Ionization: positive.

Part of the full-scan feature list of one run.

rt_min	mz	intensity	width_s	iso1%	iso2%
3.03	186.964	2.6e1	5	-	-
3.04	100.508	1.0e1	5	-	-
3.05	241.883	5.5e0	5	-	-
3.06	112.022	1.6e1	7	-	-
3.08	102.095	3.3e1	37	-	-
3.08	110.023	1.0e1	10	-	-
3.10	231.179	3.6e1	3	-	-
3.10	229.163	3.8e1	4	-	-
3.11	100.512	1.1e1	13	-	-
3.11	757.191	8.1e0	2	-	-
3.11	116.074	7.1e0	5	-	-
3.11	137.983	5.1e0	4	-	-
3.13	149.954	1.0e1	9	-	-
3.14	112.017	1.1e1	8	-	-
3.16	107.076	5.1e0	7	-	-
3.17	155.005	4.3e1	16	-	-
3.17	186.965	2.7e1	6	-	-
3.18	159.975	1.0e1	4	-	-
3.18	111.521	7.1e0	5	-	-
3.19	145.933	1.5e1	2	-	-
3.19	221.102	7.1e0	3	-	-
3.20	159.094	1.6e1	2	-	-
3.20	303.889	7.1e0	4	-	-
3.20	130.973	3.2e1	4	-	-
3.22	113.061	6.1e0	3	-	-
3.23	307.179	3.6e1	4	-	-
3.23	353.083	1.6e1	4	-	-
3.23	165.060	1.1e1	2	-	-
3.24	140.066	9.2e0	3	-	-
3.26	302.128	1.1e1	5	-	-
3.26	142.967	1.1e1	5	-	-
3.27	100.509	1.2e1	4	-	-
3.30	112.965	9.6e0	3	-	-
3.32	107.069	6.1e0	5	-	-
3.33	145.935	1.6e1	5	-	-
3.34	142.968	1.2e1	3	-	-
3.34	236.948	7.1e0	6	-	-
3.35	201.015	2.0e1	6	-	-
3.35	117.966	7.2e0	6	-	-
3.35	117.939	5.1e0	4	-	-
3.36	139.970	1.1e1	5	-	-
3.37	464.194	4.2e1	3	-	-
3.37	111.972	1.4e1	4	-	-
3.38	201.010	2.1e1	7	-	-
3.38	139.963	8.1e0	5	-	-
3.38	346.246	6.6e0	3	-	-
3.38	126.965	4.5e0	3	-	-
3.39	551.930	8.3e0	3	-	-
3.40	186.966	2.4e1	4	-	-
3.41	115.963	5.5e0	4	-	-
3.42	110.022	9.1e0	3	-	-
3.44	155.003	3.7e1	10	-	-
3.44	107.073	8.1e0	3	-	-
3.45	112.019	1.5e1	9	-	-
3.45	169.991	1.2e1	4	-	-
3.45	137.986	5.1e0	8	-	-
3.46	186.961	2.8e1	8	-	-
3.46	111.987	1.6e1	8	-	-
3.47	158.003	8.1e0	4	-	-
3.48	130.974	3.6e1	7	-	-
3.48	456.294	5.1e0	4	-	-
3.49	111.022	3.2e1	33	-	-
3.49	102.094	2.8e1	29	-	-
3.49	141.001	5.1e0	4	-	-
3.50	159.964	1.3e1	5	-	-
3.52	115.971	1.0e1	7	-	-
3.53	300.204	4.1e0	4	-	-
3.54	201.013	1.8e1	8	-	-
3.55	117.097	1.6e1	3	-	-
3.55	457.103	1.2e1	7	-	-
3.55	379.078	1.1e1	4	-	-
3.56	156.015	5.1e0	3	-	-
3.59	128.954	3.8e1	8	-	-
3.59	169.988	1.2e1	6	-	-
3.59	563.150	4.3e1	5	-	-
3.59	185.987	2.7e1	6	-	-
3.59	1162.312	2.0e1	3	-	-
3.59	338.548	1.9e1	3	-	-
3.60	634.060	4.2e1	3	-	-
3.60	607.606	3.8e1	3	-	-
3.60	201.010	2.8e1	5	-	-
3.60	635.084	2.6e1	5	-	-
3.61	579.136	4.2e1	3	-	-
3.61	344.227	8.1e0	4	-	-
3.63	427.173	8.1e0	3	-	-
3.64	110.024	1.0e1	8	-	-
3.64	368.112	2.5e1	4	-	-
3.65	295.172	2.5e1	2	-	-
3.65	468.038	1.4e1	5	-	-
3.65	158.003	8.5e0	5	-	-
3.65	422.035	7.1e0	5	-	-
3.67	169.977	1.1e1	3	-	-
3.68	117.939	5.0e0	4	-	-
3.69	112.969	8.1e0	10	-	-
3.70	693.095	2.1e1	4	-	-
3.70	406.163	2.1e1	3	-	-
3.70	612.129	6.1e0	4	-	-
3.71	613.133	1.7e1	6	-	-
3.71	115.966	1.6e1	6	-	-
3.72	155.005	3.1e1	10	-	-
